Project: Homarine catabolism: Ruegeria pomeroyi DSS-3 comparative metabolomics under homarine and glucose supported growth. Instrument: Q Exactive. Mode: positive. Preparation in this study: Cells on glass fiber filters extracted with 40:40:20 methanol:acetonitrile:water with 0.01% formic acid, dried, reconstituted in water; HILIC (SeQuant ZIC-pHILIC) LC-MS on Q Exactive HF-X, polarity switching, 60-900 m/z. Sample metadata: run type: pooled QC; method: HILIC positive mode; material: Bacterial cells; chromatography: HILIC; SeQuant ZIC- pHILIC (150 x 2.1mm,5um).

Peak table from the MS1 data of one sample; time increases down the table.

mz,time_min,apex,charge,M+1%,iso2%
118.065,23.10,5.8e5,-,-,-
128.954,23.11,4.0e5,-,-,-
118.065,23.16,5.5e5,-,-,-
139.018,23.18,1.0e6,-,-,-
118.065,23.18,5.4e5,-,-,-
137.984,23.18,1.7e5,-,-,-
123.040,23.20,2.0e5,-,-,-
164.067,23.23,1.8e5,-,-,-
118.065,23.24,5.4e5,-,-,-
118.065,23.32,5.4e5,-,-,-
74.061,23.44,1.5e5,-,-,-
143.039,23.47,2.4e5,-,-,-
118.065,23.47,5.7e5,-,-,-
180.044,23.49,4.1e5,-,-,-
74.061,23.52,2.0e5,-,-,-
74.061,23.55,2.2e5,-,-,-
118.065,23.57,6.7e5,-,-,-
118.065,23.59,6.3e5,-,-,-
74.061,23.60,2.7e5,-,-,-
118.065,23.61,6.4e5,-,-,-
118.065,23.65,6.2e5,-,-,-
103.087,23.67,1.7e5,-,-,-
118.065,23.72,6.2e5,-,-,-
74.061,23.80,5.9e5,-,-,-
118.065,23.87,6.5e5,-,-,-
116.002,23.99,1.5e5,-,-,-
116.002,24.06,1.7e5,-,-,-
118.065,24.12,7.1e5,-,-,-
118.065,24.13,7.7e5,-,-,-
118.065,24.15,7.4e5,-,-,-
118.065,24.17,7.7e5,-,-,-
118.065,24.23,7.3e5,-,-,-
97.992,24.27,6.3e5,-,-,-
118.065,24.27,7.3e5,-,-,-
116.002,24.39,1.8e5,-,-,-
157.028,24.44,1.9e5,-,-,-
118.065,24.50,7.4e5,-,-,-
161.050,24.55,1.4e5,-,-,-
74.097,24.55,6.1e5,-,-,-
114.092,24.56,4.7e5,-,-,-
118.065,24.64,7.4e5,-,-,-
116.002,24.66,1.9e5,-,-,-
162.929,24.66,1.6e5,-,-,-
74.097,24.69,6.0e5,-,-,-
118.065,24.70,7.4e5,-,-,-
61.040,24.72,4.5e5,1,2,-
76.040,24.80,2.6e5,-,-,-
74.097,24.88,5.9e5,-,-,-
88.076,24.89,1.4e5,-,-,-
137.984,24.91,1.4e5,-,-,-
118.065,24.91,8.0e5,-,-,-
202.922,24.93,1.5e5,-,-,-
74.097,24.94,6.2e5,-,-,-
86.084,24.95,1.6e5,-,-,-
100.063,24.98,2.5e5,-,-,-
